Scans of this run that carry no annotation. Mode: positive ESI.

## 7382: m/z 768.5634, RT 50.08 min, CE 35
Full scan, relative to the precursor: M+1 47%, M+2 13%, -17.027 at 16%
1. mz 309.326 i 45
2. mz 337.231 i 79
3. mz 571.397 i 234
4. mz 589.399 i 999
5. mz 733.412 i 52

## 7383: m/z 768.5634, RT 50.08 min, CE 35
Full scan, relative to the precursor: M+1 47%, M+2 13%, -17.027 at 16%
1. mz 309.171 i 74
2. mz 337.225 i 177
3. mz 377.050 i 66
4. mz 419.286 i 32
5. mz 462.926 i 148
6. mz 470.937 i 43
7. mz 472.008 i 94
8. mz 481.415 i 41
9. mz 487.571 i 33
10. mz 491.525 i 78
11. mz 506.317 i 44
12. mz 517.449 i 43
13. mz 519.343 i 81
14. mz 522.831 i 57
15. mz 548.318 i 65
16. mz 554.759 i 32
17. mz 572.479 i 661
18. mz 589.278 i 243
19. mz 590.371 i 999
20. mz 591.094 i 101
21. mz 650.614 i 69
22. mz 658.460 i 121
23. mz 667.875 i 39
24. mz 681.098 i 47
25. mz 734.160 i 89
26. mz 750.573 i 106
27. mz 751.468 i 263
28. mz 759.876 i 48

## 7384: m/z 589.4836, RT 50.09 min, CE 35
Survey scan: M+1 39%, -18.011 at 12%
1. mz 233.246 i 19
2. mz 261.227 i 20
3. mz 275.287 i 20
4. mz 311.297 i 29
5. mz 335.306 i 30
6. mz 337.352 i 27
7. mz 339.336 i 28
8. mz 359.383 i 20
9. mz 389.358 i 26
10. mz 399.416 i 24
11. mz 403.459 i 26
12. mz 407.408 i 20
13. mz 413.442 i 19
14. mz 417.340 i 34
15. mz 459.453 i 24
16. mz 463.414 i 41
17. mz 473.337 i 35
18. mz 477.484 i 119
19. mz 479.364 i 70
20. mz 487.381 i 19
21. mz 491.449 i 144
22. mz 497.400 i 279
23. mz 505.311 i 94
24. mz 515.445 i 140
25. mz 519.421 i 38
26. mz 533.430 i 31
27. mz 553.510 i 36
28. mz 571.395 i 999

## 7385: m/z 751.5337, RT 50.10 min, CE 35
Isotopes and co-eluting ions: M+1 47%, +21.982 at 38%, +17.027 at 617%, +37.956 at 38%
1. mz 337.417 i 37
2. mz 355.441 i 37
3. mz 365.332 i 42
4. mz 386.826 i 35
5. mz 453.345 i 46
6. mz 457.320 i 49
7. mz 481.389 i 59
8. mz 490.237 i 32
9. mz 497.574 i 38
10. mz 583.538 i 30
11. mz 586.207 i 31
12. mz 589.438 i 999
13. mz 595.115 i 32
14. mz 606.215 i 47
15. mz 607.382 i 38
16. mz 619.400 i 88
17. mz 639.537 i 33
18. mz 661.561 i 80
19. mz 663.339 i 159
20. mz 664.407 i 65
21. mz 673.513 i 109
22. mz 695.480 i 29
23. mz 697.478 i 180
24. mz 705.479 i 71
25. mz 707.893 i 91
26. mz 715.356 i 332
27. mz 718.637 i 68
28. mz 733.321 i 559

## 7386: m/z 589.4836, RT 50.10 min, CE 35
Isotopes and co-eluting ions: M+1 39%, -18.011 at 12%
1. mz 311.303 i 25
2. mz 335.211 i 28
3. mz 337.338 i 25
4. mz 345.358 i 26
5. mz 359.357 i 24
6. mz 403.361 i 32
7. mz 417.436 i 27
8. mz 463.431 i 34
9. mz 473.396 i 35
10. mz 477.410 i 116
11. mz 478.366 i 51
12. mz 479.440 i 83
13. mz 480.473 i 40
14. mz 487.375 i 24
15. mz 491.407 i 179
16. mz 492.343 i 67
17. mz 497.508 i 302
18. mz 498.492 i 131
19. mz 505.366 i 90
20. mz 506.390 i 40
21. mz 515.421 i 158
22. mz 516.378 i 78
23. mz 519.363 i 51
24. mz 533.493 i 48
25. mz 534.522 i 23
26. mz 553.527 i 46
27. mz 571.445 i 999
28. mz 572.444 i 483

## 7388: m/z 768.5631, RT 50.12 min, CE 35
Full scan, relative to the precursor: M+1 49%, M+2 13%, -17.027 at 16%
1. mz 309.359 i 33
2. mz 337.272 i 88
3. mz 571.409 i 230
4. mz 589.387 i 999
5. mz 733.214 i 54
6. mz 751.259 i 11

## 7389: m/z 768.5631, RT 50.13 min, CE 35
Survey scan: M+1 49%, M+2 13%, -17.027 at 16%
1. mz 328.851 i 58
2. mz 347.106 i 20
3. mz 357.252 i 32
4. mz 363.265 i 34
5. mz 373.130 i 22
6. mz 445.279 i 21
7. mz 463.368 i 40
8. mz 465.135 i 61
9. mz 467.218 i 40
10. mz 471.697 i 57
11. mz 482.087 i 45
12. mz 487.474 i 97
13. mz 491.356 i 180
14. mz 519.320 i 114
15. mz 523.485 i 35
16. mz 550.335 i 20
17. mz 555.287 i 43
18. mz 572.311 i 189
19. mz 589.439 i 86
20. mz 590.546 i 999
21. mz 605.485 i 34
22. mz 620.236 i 110
23. mz 638.823 i 134
24. mz 657.532 i 55
25. mz 667.535 i 20
26. mz 711.710 i 27
27. mz 750.794 i 83
28. mz 751.681 i 136

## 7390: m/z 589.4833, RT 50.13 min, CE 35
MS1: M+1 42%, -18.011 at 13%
1. mz 261.227 i 25
2. mz 275.345 i 18
3. mz 303.323 i 19
4. mz 309.325 i 21
5. mz 311.309 i 34
6. mz 331.290 i 19
7. mz 335.277 i 37
8. mz 337.251 i 30
9. mz 339.364 i 27
10. mz 345.244 i 21
11. mz 359.425 i 21
12. mz 373.350 i 20
13. mz 389.318 i 18
14. mz 399.281 i 34
15. mz 403.416 i 27
16. mz 417.373 i 25
17. mz 463.293 i 49
18. mz 473.396 i 25
19. mz 477.410 i 118
20. mz 487.552 i 26
21. mz 491.408 i 134
22. mz 497.473 i 301
23. mz 505.359 i 97
24. mz 515.376 i 144
25. mz 519.375 i 28
26. mz 533.479 i 37
27. mz 553.531 i 38
28. mz 571.392 i 999

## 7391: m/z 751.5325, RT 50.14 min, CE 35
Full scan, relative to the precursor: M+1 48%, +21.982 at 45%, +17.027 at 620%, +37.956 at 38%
1. mz 407.323 i 36
2. mz 415.504 i 29
3. mz 417.385 i 31
4. mz 427.086 i 32
5. mz 435.322 i 51
6. mz 445.300 i 31
7. mz 463.399 i 28
8. mz 477.381 i 52
9. mz 481.208 i 50
10. mz 491.295 i 46
11. mz 505.449 i 52
12. mz 544.690 i 29
13. mz 555.620 i 37
14. mz 589.477 i 999
15. mz 613.650 i 31
16. mz 625.352 i 41
17. mz 633.982 i 28
18. mz 639.933 i 28
19. mz 663.228 i 154
20. mz 665.256 i 29
21. mz 667.679 i 33
22. mz 673.494 i 28
23. mz 677.705 i 45
24. mz 701.968 i 46
25. mz 715.623 i 200
26. mz 723.658 i 48
27. mz 733.418 i 402
28. mz 751.525 i 55

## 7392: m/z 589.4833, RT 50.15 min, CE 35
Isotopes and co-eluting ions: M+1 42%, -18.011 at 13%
1. mz 317.325 i 28
2. mz 335.410 i 29
3. mz 389.367 i 31
4. mz 403.357 i 38
5. mz 417.192 i 45
6. mz 433.477 i 27
7. mz 459.363 i 33
8. mz 463.254 i 50
9. mz 473.412 i 40
10. mz 477.394 i 114
11. mz 478.356 i 79
12. mz 479.456 i 74
13. mz 480.569 i 33
14. mz 487.464 i 30
15. mz 491.417 i 174
16. mz 492.422 i 78
17. mz 497.469 i 307
18. mz 498.482 i 216
19. mz 505.436 i 113
20. mz 506.439 i 49
21. mz 515.435 i 156
22. mz 516.511 i 79
23. mz 519.419 i 61
24. mz 533.617 i 35
25. mz 553.448 i 45
26. mz 554.453 i 30
27. mz 571.408 i 999
28. mz 572.489 i 623

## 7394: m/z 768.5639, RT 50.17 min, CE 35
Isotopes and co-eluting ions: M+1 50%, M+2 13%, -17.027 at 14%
1. mz 309.266 i 39
2. mz 337.274 i 83
3. mz 571.448 i 212
4. mz 589.390 i 999
5. mz 733.260 i 49
6. mz 751.099 i 12

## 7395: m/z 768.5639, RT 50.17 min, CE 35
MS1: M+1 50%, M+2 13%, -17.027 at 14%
1. mz 310.184 i 41
2. mz 337.409 i 48
3. mz 338.099 i 39
4. mz 349.112 i 43
5. mz 371.294 i 24
6. mz 379.432 i 32
7. mz 383.272 i 35
8. mz 479.565 i 20
9. mz 487.253 i 62
10. mz 491.282 i 104
11. mz 513.250 i 29
12. mz 515.840 i 22
13. mz 519.087 i 50
14. mz 523.431 i 26
15. mz 571.578 i 34
16. mz 572.366 i 41
17. mz 589.831 i 378
18. mz 590.598 i 999
19. mz 602.105 i 25
20. mz 607.675 i 38
21. mz 655.627 i 37
22. mz 656.347 i 41
23. mz 657.476 i 39
24. mz 716.170 i 26
25. mz 732.566 i 50
26. mz 734.249 i 113
27. mz 751.703 i 35
28. mz 753.716 i 43

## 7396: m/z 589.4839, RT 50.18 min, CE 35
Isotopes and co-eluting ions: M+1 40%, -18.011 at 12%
1. mz 261.161 i 17
2. mz 275.312 i 16
3. mz 289.343 i 17
4. mz 309.236 i 17
5. mz 311.255 i 30
6. mz 331.227 i 16
7. mz 335.258 i 29
8. mz 337.213 i 35
9. mz 339.386 i 22
10. mz 359.302 i 20
11. mz 385.471 i 16
12. mz 403.426 i 22
13. mz 417.392 i 23
14. mz 431.518 i 17
15. mz 459.320 i 21
16. mz 463.483 i 40
17. mz 473.430 i 36
18. mz 477.332 i 98
19. mz 479.412 i 64
20. mz 487.417 i 17
21. mz 491.397 i 125
22. mz 497.416 i 275
23. mz 505.428 i 77
24. mz 515.390 i 140
25. mz 519.460 i 46
26. mz 533.439 i 35
27. mz 553.441 i 33
28. mz 571.392 i 999

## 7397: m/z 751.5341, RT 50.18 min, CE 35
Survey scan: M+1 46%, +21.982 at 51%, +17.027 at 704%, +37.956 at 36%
1. mz 253.284 i 50
2. mz 368.450 i 32
3. mz 397.283 i 53
4. mz 407.328 i 57
5. mz 435.109 i 30
6. mz 451.200 i 37
7. mz 456.758 i 35
8. mz 471.183 i 65
9. mz 505.019 i 32
10. mz 573.833 i 30
11. mz 589.460 i 999
12. mz 594.345 i 42
13. mz 607.251 i 86
14. mz 613.706 i 34
15. mz 655.339 i 30
16. mz 658.774 i 30
17. mz 663.522 i 173
18. mz 664.265 i 85
19. mz 676.551 i 27
20. mz 678.384 i 60
21. mz 684.352 i 29
22. mz 685.581 i 42
23. mz 697.683 i 104
24. mz 707.287 i 43
25. mz 715.252 i 201
26. mz 720.408 i 28
27. mz 732.883 i 170
28. mz 733.487 i 667

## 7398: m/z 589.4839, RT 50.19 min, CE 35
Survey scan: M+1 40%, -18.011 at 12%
1. mz 289.252 i 28
2. mz 335.390 i 27
3. mz 337.305 i 30
4. mz 359.422 i 35
5. mz 389.417 i 35
6. mz 399.492 i 26
7. mz 403.377 i 30
8. mz 417.379 i 36
9. mz 463.453 i 48
10. mz 473.392 i 46
11. mz 477.382 i 142
12. mz 478.422 i 63
13. mz 479.404 i 57
14. mz 480.513 i 38
15. mz 487.423 i 39
16. mz 491.392 i 183
17. mz 492.455 i 70
18. mz 497.433 i 344
19. mz 498.503 i 162
20. mz 505.350 i 88
21. mz 506.538 i 35
22. mz 515.449 i 151
23. mz 516.540 i 68
24. mz 519.308 i 47
25. mz 533.415 i 62
26. mz 553.440 i 43
27. mz 571.459 i 999
28. mz 572.474 i 505

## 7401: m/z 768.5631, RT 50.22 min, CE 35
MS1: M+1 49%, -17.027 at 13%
1. mz 227.285 i 60
2. mz 353.112 i 62
3. mz 364.203 i 89
4. mz 383.341 i 75
5. mz 389.463 i 91
6. mz 488.396 i 51
7. mz 490.595 i 67
8. mz 491.411 i 201
9. mz 493.476 i 64
10. mz 514.349 i 118
11. mz 519.298 i 71
12. mz 549.211 i 123
13. mz 572.492 i 253
14. mz 580.448 i 55
15. mz 589.784 i 573
16. mz 590.537 i 999
17. mz 627.820 i 113
18. mz 642.538 i 125
19. mz 657.789 i 116
20. mz 687.250 i 65
21. mz 700.591 i 66
22. mz 702.613 i 69
23. mz 710.259 i 75
24. mz 711.618 i 74
25. mz 713.631 i 175
26. mz 716.089 i 103
27. mz 734.029 i 121
28. mz 751.548 i 322

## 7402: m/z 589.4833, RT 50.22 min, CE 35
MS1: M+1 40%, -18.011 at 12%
1. mz 261.288 i 24
2. mz 309.242 i 17
3. mz 311.371 i 24
4. mz 317.304 i 20
5. mz 331.328 i 18
6. mz 335.219 i 28
7. mz 337.345 i 23
8. mz 339.327 i 29
9. mz 345.291 i 18
10. mz 385.351 i 18
11. mz 399.398 i 21
12. mz 403.218 i 21
13. mz 413.284 i 24
14. mz 417.250 i 35
15. mz 449.395 i 19
16. mz 459.508 i 19
17. mz 463.404 i 34
18. mz 473.421 i 21
19. mz 477.427 i 97
20. mz 479.540 i 58
21. mz 491.405 i 149
22. mz 497.527 i 283
23. mz 505.477 i 81
24. mz 515.522 i 132
25. mz 519.400 i 24
26. mz 533.513 i 41
27. mz 553.473 i 33
28. mz 571.359 i 999

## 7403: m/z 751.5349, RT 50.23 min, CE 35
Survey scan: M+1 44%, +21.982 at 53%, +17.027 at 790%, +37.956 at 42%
1. mz 245.210 i 35
2. mz 309.333 i 101
3. mz 337.375 i 34
4. mz 385.345 i 49
5. mz 417.256 i 46
6. mz 435.421 i 39
7. mz 471.263 i 42
8. mz 481.409 i 60
9. mz 493.293 i 38
10. mz 494.750 i 32
11. mz 521.278 i 38
12. mz 589.468 i 999
13. mz 591.164 i 34
14. mz 605.315 i 74
15. mz 608.146 i 27
16. mz 611.397 i 28
17. mz 636.464 i 31
18. mz 663.404 i 182
19. mz 664.509 i 49
20. mz 687.762 i 50
21. mz 694.867 i 27
22. mz 696.685 i 106
23. mz 697.596 i 103
24. mz 701.445 i 52
25. mz 705.551 i 48
26. mz 707.626 i 38
27. mz 715.594 i 182
28. mz 733.220 i 606

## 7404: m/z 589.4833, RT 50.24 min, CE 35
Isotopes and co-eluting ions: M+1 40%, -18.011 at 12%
1. mz 311.329 i 31
2. mz 359.204 i 30
3. mz 389.464 i 28
4. mz 399.470 i 34
5. mz 403.389 i 43
6. mz 417.483 i 28
7. mz 459.517 i 36
8. mz 463.445 i 47
9. mz 473.407 i 28
10. mz 477.402 i 129
11. mz 478.376 i 85
12. mz 479.385 i 70
13. mz 480.510 i 46
14. mz 491.354 i 163
15. mz 492.509 i 102
16. mz 497.480 i 346
17. mz 498.446 i 256
18. mz 505.410 i 89
19. mz 506.513 i 68
20. mz 515.474 i 147
21. mz 516.530 i 116
22. mz 519.381 i 44
23. mz 533.584 i 39
24. mz 534.467 i 30
25. mz 553.443 i 51
26. mz 554.477 i 50
27. mz 571.503 i 999
28. mz 572.442 i 740

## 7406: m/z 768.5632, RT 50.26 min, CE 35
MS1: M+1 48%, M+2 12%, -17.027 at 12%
1. mz 309.249 i 34
2. mz 337.358 i 82
3. mz 571.458 i 234
4. mz 589.424 i 999
5. mz 733.214 i 54
6. mz 750.754 i 11

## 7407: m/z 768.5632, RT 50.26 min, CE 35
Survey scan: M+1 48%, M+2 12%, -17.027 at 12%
1. mz 337.246 i 140
2. mz 339.127 i 36
3. mz 362.136 i 15
4. mz 419.302 i 33
5. mz 453.176 i 13
6. mz 455.029 i 33
7. mz 474.380 i 15
8. mz 496.743 i 33
9. mz 508.395 i 29
10. mz 518.337 i 26
11. mz 519.129 i 110
12. mz 553.389 i 100
13. mz 571.533 i 21
14. mz 572.439 i 318
15. mz 590.382 i 999
16. mz 606.666 i 17
17. mz 610.485 i 24
18. mz 639.375 i 27
19. mz 670.962 i 37
20. mz 671.575 i 13
21. mz 681.763 i 55
22. mz 691.470 i 42
23. mz 719.032 i 32
24. mz 720.186 i 20
25. mz 734.319 i 116
26. mz 738.113 i 44
27. mz 751.488 i 163
28. mz 752.682 i 104

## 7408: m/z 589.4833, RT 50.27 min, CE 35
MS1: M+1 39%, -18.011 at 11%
1. mz 233.251 i 20
2. mz 261.239 i 25
3. mz 275.299 i 19
4. mz 309.326 i 26
5. mz 311.286 i 33
6. mz 335.397 i 25
7. mz 337.308 i 23
8. mz 339.305 i 26
9. mz 345.264 i 22
10. mz 349.255 i 19
11. mz 359.352 i 24
12. mz 389.266 i 20
13. mz 399.427 i 21
14. mz 403.296 i 29
15. mz 459.429 i 17
16. mz 463.412 i 35
17. mz 473.400 i 36
18. mz 477.378 i 104
19. mz 479.371 i 62
20. mz 487.460 i 24
21. mz 491.462 i 144
22. mz 497.417 i 300
23. mz 505.472 i 88
24. mz 515.505 i 117
25. mz 519.367 i 39
26. mz 533.513 i 41
27. mz 553.431 i 43
28. mz 571.406 i 999

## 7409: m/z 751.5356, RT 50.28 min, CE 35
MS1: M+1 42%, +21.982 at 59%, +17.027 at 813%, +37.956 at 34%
1. mz 361.321 i 72
2. mz 370.913 i 75
3. mz 381.174 i 42
4. mz 389.267 i 46
5. mz 405.276 i 50
6. mz 407.141 i 128
7. mz 435.360 i 72
8. mz 445.413 i 42
9. mz 452.687 i 86
10. mz 459.317 i 46
11. mz 471.153 i 89
12. mz 475.503 i 79
13. mz 481.405 i 44
14. mz 497.601 i 45
15. mz 584.565 i 40
16. mz 589.507 i 999
17. mz 595.504 i 58
18. mz 608.458 i 128
19. mz 613.484 i 122
20. mz 626.670 i 108
21. mz 663.286 i 530
22. mz 664.333 i 151
23. mz 671.956 i 58
24. mz 697.467 i 84
25. mz 702.220 i 90
26. mz 715.513 i 148
27. mz 719.885 i 41
28. mz 733.338 i 904

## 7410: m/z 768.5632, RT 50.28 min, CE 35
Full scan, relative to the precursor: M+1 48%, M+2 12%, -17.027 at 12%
1. mz 235.208 i 135
2. mz 312.250 i 289
3. mz 325.301 i 331
4. mz 337.342 i 254
5. mz 339.346 i 179
6. mz 464.156 i 163
7. mz 489.431 i 174
8. mz 493.238 i 137
9. mz 523.475 i 193
10. mz 565.679 i 127
11. mz 572.054 i 165
12. mz 573.306 i 385
13. mz 588.039 i 227
14. mz 589.536 i 269
15. mz 590.961 i 999
16. mz 591.734 i 595
17. mz 617.256 i 158
18. mz 635.534 i 210
19. mz 643.582 i 185
20. mz 652.740 i 453
21. mz 670.321 i 239
22. mz 680.938 i 265
23. mz 717.234 i 302
24. mz 721.254 i 403
25. mz 734.888 i 388
26. mz 751.816 i 201
27. mz 752.841 i 828
28. mz 753.595 i 459

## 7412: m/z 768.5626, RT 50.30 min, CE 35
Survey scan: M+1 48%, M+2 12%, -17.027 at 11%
1. mz 309.259 i 34
2. mz 337.358 i 84
3. mz 571.550 i 238
4. mz 589.449 i 999
5. mz 733.401 i 42

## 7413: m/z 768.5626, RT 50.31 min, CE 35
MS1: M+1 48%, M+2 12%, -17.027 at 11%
1. mz 310.859 i 30
2. mz 333.187 i 42
3. mz 336.343 i 29
4. mz 337.345 i 101
5. mz 349.123 i 30
6. mz 380.245 i 30
7. mz 383.802 i 46
8. mz 429.398 i 32
9. mz 464.855 i 78
10. mz 491.490 i 45
11. mz 519.634 i 41
12. mz 521.443 i 35
13. mz 531.244 i 38
14. mz 539.605 i 48
15. mz 547.576 i 36
16. mz 569.862 i 31
17. mz 572.595 i 247
18. mz 578.446 i 59
19. mz 589.589 i 159
20. mz 590.564 i 999
21. mz 591.229 i 30
22. mz 635.296 i 62
23. mz 637.586 i 41
24. mz 651.445 i 55
25. mz 655.398 i 48
26. mz 702.706 i 45
27. mz 734.433 i 38
28. mz 751.481 i 220

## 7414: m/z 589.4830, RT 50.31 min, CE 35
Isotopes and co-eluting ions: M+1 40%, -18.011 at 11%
1. mz 233.220 i 24
2. mz 311.331 i 31
3. mz 335.302 i 29
4. mz 337.371 i 36
5. mz 339.344 i 24
6. mz 345.347 i 25
7. mz 359.297 i 24
8. mz 375.392 i 29
9. mz 389.453 i 29
10. mz 403.391 i 33
11. mz 413.455 i 21
12. mz 417.436 i 34
13. mz 449.400 i 25
14. mz 459.499 i 26
15. mz 463.351 i 22
16. mz 473.541 i 41
17. mz 477.365 i 120
18. mz 479.480 i 61
19. mz 487.281 i 21
20. mz 491.441 i 157
21. mz 497.512 i 294
22. mz 505.475 i 85
23. mz 515.438 i 135
24. mz 519.517 i 29
25. mz 531.497 i 25
26. mz 533.470 i 40
27. mz 553.516 i 43
28. mz 571.398 i 999

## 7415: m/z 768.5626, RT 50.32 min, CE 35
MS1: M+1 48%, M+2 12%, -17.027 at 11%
1. mz 250.150 i 35
2. mz 281.277 i 23
3. mz 393.416 i 58
4. mz 408.105 i 26
5. mz 411.391 i 24
6. mz 431.399 i 45
7. mz 439.458 i 103
8. mz 443.285 i 36
9. mz 459.356 i 39
10. mz 463.672 i 88
11. mz 480.536 i 56
12. mz 485.572 i 70
13. mz 487.170 i 29
14. mz 494.026 i 24
15. mz 497.158 i 41
16. mz 559.336 i 59
17. mz 572.309 i 110
18. mz 573.418 i 231
19. mz 590.254 i 377
20. mz 591.478 i 999
21. mz 610.360 i 60
22. mz 692.219 i 25
23. mz 696.833 i 35
24. mz 698.410 i 23
25. mz 721.383 i 37
26. mz 730.119 i 57
27. mz 735.284 i 41
28. mz 752.491 i 161

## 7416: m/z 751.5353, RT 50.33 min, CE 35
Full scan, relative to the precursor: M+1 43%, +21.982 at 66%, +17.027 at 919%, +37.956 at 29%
1. mz 363.393 i 66
2. mz 416.818 i 78
3. mz 445.521 i 54
4. mz 468.397 i 51
5. mz 470.941 i 73
6. mz 474.443 i 89
7. mz 481.162 i 91
8. mz 539.310 i 50
9. mz 540.516 i 78
10. mz 569.399 i 87
11. mz 570.208 i 53
12. mz 589.497 i 999
13. mz 605.761 i 55
14. mz 624.251 i 53
15. mz 639.385 i 66
16. mz 646.153 i 86
17. mz 651.593 i 50
18. mz 663.239 i 630
19. mz 664.349 i 326
20. mz 697.508 i 56
21. mz 701.597 i 95
22. mz 703.096 i 54
23. mz 715.409 i 103
24. mz 719.453 i 99
25. mz 720.510 i 49
26. mz 732.528 i 74
27. mz 733.477 i 772
28. mz 734.671 i 71

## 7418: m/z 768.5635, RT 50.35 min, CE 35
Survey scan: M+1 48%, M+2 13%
1. mz 309.356 i 41
2. mz 337.297 i 91
3. mz 571.434 i 226
4. mz 589.419 i 999
5. mz 733.372 i 43

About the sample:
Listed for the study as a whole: Physcomitrium patens, blank sample
Acquired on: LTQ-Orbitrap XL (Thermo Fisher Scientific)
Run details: strain: Gransden; treatment: 18O treatment; organism: Physcomitrium patens; tissue: gametophore
Dataset: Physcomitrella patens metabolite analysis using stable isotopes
